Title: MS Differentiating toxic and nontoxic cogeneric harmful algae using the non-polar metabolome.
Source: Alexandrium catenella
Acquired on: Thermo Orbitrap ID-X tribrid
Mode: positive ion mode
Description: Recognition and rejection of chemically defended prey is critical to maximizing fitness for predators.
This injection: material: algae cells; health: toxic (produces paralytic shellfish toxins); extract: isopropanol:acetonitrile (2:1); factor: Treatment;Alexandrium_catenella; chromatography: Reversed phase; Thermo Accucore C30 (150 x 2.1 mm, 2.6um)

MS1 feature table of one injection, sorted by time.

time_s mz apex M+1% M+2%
425 1229.820 3.8e5 - -
425 478.389 4.0e6 - -
425 841.632 9.6e5 - -
425 536.577 8.9e5 48 -
425 1250.881 8.5e5 118 46
425 804.672 7.8e5 - -
426 1155.327 1.6e6 103 74
426 958.807 1.0e6 73 -
426 965.800 7.2e5 - -
426 972.823 7.0e5 75 -
426 932.792 4.9e5 70 -
426 1169.343 4.1e5 83 92
426 1200.938 4.7e6 87 41
426 888.729 1.2e6 66 14
426 990.797 1.1e6 62 -
426 760.645 8.3e5 - -
426 1396.104 3.9e5 - -
427 1082.817 3.8e6 83 26
427 1022.817 3.2e6 70 23
427 943.679 3.1e6 72 18
427 966.755 2.5e6 71 -
427 1017.694 2.4e6 84 29
427 1096.833 2.3e6 99 30
427 1040.771 2.0e6 99 -
427 762.661 8.8e5 59 -
427 761.649 7.6e5 - -
427 917.663 7.3e5 - -
427 458.420 6.0e5 - -
427 1039.750 5.8e5 - -
427 734.630 5.7e5 - -
427 1232.886 5.6e5 92 -
427 909.716 4.5e5 - -
427 824.713 4.4e5 - -
428 906.755 2.5e6 68 27
428 1072.833 2.3e6 77 29
428 993.694 2.2e6 61 35
428 904.760 1.9e6 58 -
428 492.405 1.6e6 - -
428 1016.770 1.6e6 67 -
428 885.716 1.6e6 - -
428 642.603 1.5e6 60 -
428 920.771 1.3e6 - -
428 982.786 1.2e6 - -
428 1374.937 1.1e6 106 -
428 859.701 1.1e6 - -
428 950.838 1.0e6 67 -
428 878.745 1.0e6 75 -
428 1393.121 9.5e5 113 62
428 913.672 8.0e5 105 -
428 908.792 8.0e5 57 -
428 832.739 6.9e5 - -
428 924.823 6.8e5 - -
428 996.802 6.7e5 85 78
428 950.724 5.6e5 72 -
428 1080.823 5.6e5 102 -
428 1001.743 4.5e5 - -
428 1058.817 4.3e6 61 24
428 1018.865 1.4e6 74 -
428 1341.079 8.6e5 82 -
428 1032.880 8.0e5 66 -
428 931.722 6.6e5 - -
429 1857.396 9.9e5 156 -
429 1831.380 8.2e5 98 -
429 1808.385 7.6e5 - -
429 1882.399 6.8e5 - -
429 948.786 4.5e6 65 24
429 569.456 1.3e6 - -
429 927.719 1.3e6 87 -
429 1182.948 1.2e6 51 -
429 933.764 1.2e6 - -
429 1299.032 1.1e6 105 -
429 1781.365 7.6e5 - -
430 943.758 3.4e6 - -
430 962.781 3.2e6 66 -
430 1735.294 3.2e6 - -
430 914.709 2.5e6 - -
430 798.661 2.4e6 75 27
430 942.776 1.5e6 58 -
430 982.749 1.4e6 - -
430 928.739 1.2e6 87 -
430 917.739 1.1e6 - -
430 1763.316 1.0e6 - -
430 901.702 1.0e6 - -
430 907.621 8.4e5 - -
430 947.778 7.7e5 - -
430 874.692 4.6e6 57 22
430 928.760 4.0e6 65 -
430 1760.305 3.5e6 82 44
430 173.449 2.4e6 - -
430 595.472 1.9e6 - -
430 983.753 1.5e6 - -
430 884.735 1.0e6 - -
430 894.247 9.0e5 - -
430 1008.765 5.5e5 - -
430 1710.281 5.4e5 - -
430 879.232 5.3e5 - -
431 959.780 4.3e6 - -
431 848.677 1.5e6 59 -
431 1782.369 1.0e6 67 -
431 1456.106 9.5e5 64 -
